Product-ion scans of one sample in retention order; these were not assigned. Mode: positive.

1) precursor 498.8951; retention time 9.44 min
130.028/10,
158.020/9,
226.951/100,
227.948/20,
229.739/7,
270.242/12,
287.142/10,
294.925/9,
294.948/10,
300.973/11,
305.381/5,
318.860/9,
320.857/8,
337.848/6,
361.195/8,
362.927/15,
389.176/8,
430.925/9,
450.885/8,
458.341/8,
472.734/6,
495.555/7,
496.149/10,
496.246/5,
496.319/10,
497.232/9,
497.262/9,
497.371/8

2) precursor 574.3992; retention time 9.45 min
176.823/12,
210.926/11,
218.964/7,
249.102/7,
254.895/6,
284.807/10,
292.308/8,
295.324/8,
330.008/6,
389.102/7,
430.907/7,
446.901/7,
451.376/10,
485.295/7,
508.800/9,
539.432/7,
561.120/14,
563.394/8,
571.344/7,
571.398/30,
571.446/8,
571.897/8,
572.367/7,
572.400/8,
574.401/100

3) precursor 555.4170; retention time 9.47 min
135.011/54,
142.937/98,
143.069/62,
215.089/43,
216.935/47,
217.926/51,
220.071/53,
226.956/45,
244.973/47,
286.995/47,
352.904/43,
389.146/45,
389.255/44,
417.173/44,
420.884/46,
448.974/52,
472.886/57,
510.400/47,
512.290/44,
513.274/49,
519.318/51,
523.372/51,
525.276/60,
534.645/55,
551.835/46,
552.392/100,
553.366/77,
553.419/55

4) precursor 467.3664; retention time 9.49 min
129.981/4,
135.002/3,
173.075/3,
225.910/5,
239.090/2,
264.921/2,
265.963/8,
294.941/3,
332.231/4,
333.844/3,
391.315/3,
405.279/3,
423.316/3,
427.980/3,
431.818/3,
431.958/3,
434.012/3,
452.505/3,
461.982/2,
464.175/3,
464.244/3,
464.309/4,
464.797/3,
465.180/3,
465.245/3,
465.370/3,
465.552/2,
467.371/100

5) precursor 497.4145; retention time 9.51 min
76.103/7,
91.008/8,
134.999/5,
136.009/6,
148.999/6,
158.962/6,
168.121/5,
181.882/6,
198.112/8,
226.950/62,
227.958/9,
250.284/6,
270.339/6,
294.927/6,
362.932/5,
363.931/5,
366.830/5,
387.255/6,
420.711/9,
430.933/5,
434.439/6,
442.222/5,
459.018/6,
494.266/5,
494.566/21,
495.290/11,
495.575/16,
497.416/100

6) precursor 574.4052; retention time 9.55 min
135.004/15,
177.088/6,
226.955/6,
287.115/6,
352.829/5,
362.914/7,
373.231/6,
423.291/6,
434.020/7,
440.905/6,
494.740/6,
503.811/10,
504.888/5,
505.379/7,
537.330/6,
540.884/7,
547.187/12,
565.006/6,
571.294/6,
571.390/8,
571.719/10,
571.893/16,
572.348/6,
572.408/6,
572.586/5,
572.905/7,
574.404/100

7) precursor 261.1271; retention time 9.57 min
141.975/9,
151.188/7,
184.105/3,
187.071/14,
218.158/12,
226.816/10,
240.773/8,
259.074/7,
259.116/10,
259.238/2,
261.131/100

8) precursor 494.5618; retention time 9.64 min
135.009/10,
153.049/11,
158.966/12,
173.081/9,
226.950/61,
242.295/14,
286.951/12,
311.926/10,
318.882/12,
333.670/9,
334.936/15,
345.237/13,
354.971/10,
362.928/13,
364.186/13,
368.926/12,
413.207/14,
430.913/22,
448.936/9,
450.219/12,
454.014/16,
464.244/15,
467.302/11,
483.522/11,
490.126/9,
492.051/11,
492.289/15,
494.566/100

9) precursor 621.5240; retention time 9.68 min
90.984/35,
111.116/26,
127.145/29,
155.188/35,
158.962/51,
173.081/29,
175.137/27,
177.136/25,
197.223/63,
233.173/40,
255.270/89,
256.266/31,
309.232/34,
313.309/100,
348.008/34,
362.932/28,
367.279/32,
371.351/29,
406.959/24,
418.913/24,
431.722/27,
474.921/29,
488.949/43,
492.100/25,
547.028/27,
554.867/23,
596.590/35,
619.917/29

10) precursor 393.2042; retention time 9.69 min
120.987/11,
129.990/11,
149.035/10,
163.187/7,
184.070/8,
213.079/10,
226.945/8,
261.125/5,
261.164/9,
263.759/8,
307.146/8,
350.116/9,
382.441/10,
391.133/7,
391.220/10,
391.251/11,
393.207/100

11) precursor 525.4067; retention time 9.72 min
151.037/6,
153.106/6,
184.887/16,
226.952/11,
244.982/8,
255.990/10,
265.969/7,
281.021/8,
286.092/7,
319.024/7,
320.864/7,
325.142/6,
328.755/8,
341.943/6,
354.903/10,
369.714/6,
450.350/6,
458.099/11,
501.300/7,
504.192/7,
516.139/7,
522.288/9,
522.600/20,
523.180/7,
523.381/9,
523.614/18,
523.672/8,
525.411/100

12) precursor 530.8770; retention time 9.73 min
135.003/32,
226.949/38,
230.927/25,
252.873/29,
257.090/24,
273.121/34,
362.932/56,
363.898/47,
364.163/33,
379.916/29,
392.190/27,
393.930/29,
397.921/33,
405.143/29,
406.960/26,
427.738/41,
465.209/29,
486.945/26,
526.025/25,
527.438/68,
528.158/32,
528.307/43,
528.548/28,
529.261/25,
529.322/36,
529.336/38,
529.368/63,
530.878/100

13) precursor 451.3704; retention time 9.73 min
216.920/46,
234.223/42,
270.977/51,
315.003/68,
330.182/8,
337.859/57,
367.132/46,
370.296/53,
380.933/57,
381.306/100,
382.308/47,
383.314/59,
384.445/19,
387.381/28,
405.151/47,
405.392/50,
406.350/59,
413.255/42,
447.777/31,
448.047/24,
448.186/46,
448.287/49,
448.704/34,
449.219/54

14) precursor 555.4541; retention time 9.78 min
172.074/9,
215.094/8,
216.920/12,
226.956/15,
253.969/9,
268.960/10,
270.978/10,
286.947/10,
294.934/13,
300.255/11,
338.013/13,
371.238/11,
417.070/8,
420.867/8,
448.168/8,
485.282/9,
550.909/7,
552.351/26,
552.392/13,
552.442/11,
553.191/7,
553.364/16,
553.455/11,
553.575/7,
553.635/20,
553.851/11,
553.884/14,
555.460/100

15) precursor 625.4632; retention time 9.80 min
132.988/15,
135.011/14,
158.962/12,
217.043/12,
233.079/15,
243.949/15,
265.972/16,
266.992/14,
270.986/12,
294.951/13,
347.151/18,
352.913/14,
354.910/11,
401.913/13,
410.944/12,
423.947/12,
425.115/12,
451.392/13,
452.396/11,
472.898/14,
474.956/12,
491.889/12,
512.880/12,
566.886/12,
614.924/12,
622.491/12,
622.930/19,
625.461/100

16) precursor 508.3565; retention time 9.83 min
98.918/24,
133.984/30,
158.955/22,
166.012/26,
265.842/20,
269.989/22,
301.885/23,
347.014/20,
360.655/19,
372.167/17,
373.208/29,
380.292/21,
420.875/20,
437.235/21,
438.160/19,
441.771/20,
447.840/32,
464.827/22,
465.153/18,
479.382/19,
483.797/31,
493.475/21,
505.202/17,
505.806/31,
506.509/33,
508.360/100

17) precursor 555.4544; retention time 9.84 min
226.964/5,
242.918/7,
255.083/5,
269.815/5,
309.982/7,
311.171/8,
312.193/6,
348.670/6,
352.905/10,
354.899/5,
362.938/6,
369.920/6,
371.810/5,
375.190/5,
382.290/5,
469.192/5,
474.935/5,
475.954/6,
479.382/5,
487.934/6,
500.970/9,
533.780/8,
541.695/5,
547.891/5,
552.360/12,
552.638/7,
553.419/7,
555.458/100

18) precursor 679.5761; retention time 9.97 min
135.003/65,
200.951/34,
226.948/99,
255.897/34,
268.131/36,
269.077/32,
270.973/83,
320.311/35,
342.101/33,
349.179/34,
406.947/32,
418.290/41,
426.096/35,
473.941/32,
474.938/33,
516.948/35,
542.935/68,
546.820/44,
559.405/38,
610.933/53,
632.778/45,
659.093/34,
675.580/32,
676.340/42,
676.467/60,
676.869/45,
677.447/100,
678.075/32

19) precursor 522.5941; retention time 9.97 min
107.086/13,
139.032/10,
203.990/18,
226.944/14,
268.304/14,
270.321/23,
292.682/9,
298.348/14,
304.956/11,
311.360/10,
315.906/9,
319.913/13,
320.860/9,
321.863/13,
385.166/13,
390.992/10,
446.480/15,
453.111/11,
455.181/7,
486.339/11,
515.257/10,
516.776/10,
519.453/16,
520.293/8,
520.506/8,
520.765/12,
520.861/15,
522.596/100

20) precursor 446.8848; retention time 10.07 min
106.949/38,
158.962/40,
173.078/56,
196.985/35,
219.136/44,
226.952/54,
242.920/100,
243.250/20,
243.944/40,
264.154/52,
264.928/35,
266.921/26,
284.273/48,
288.105/34,
311.916/38,
312.943/25,
313.330/38,
333.103/35,
378.327/32,
378.800/23,
378.906/42,
379.897/27,
380.914/30,
381.318/42,
384.281/24,
445.160/29,
445.288/47,
445.363/19

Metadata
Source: Homo sapiens
Acquired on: maXis
Run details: material: skin swab
Data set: 3D molecular analysis of skin surface -man -Woman. MS/MS Data
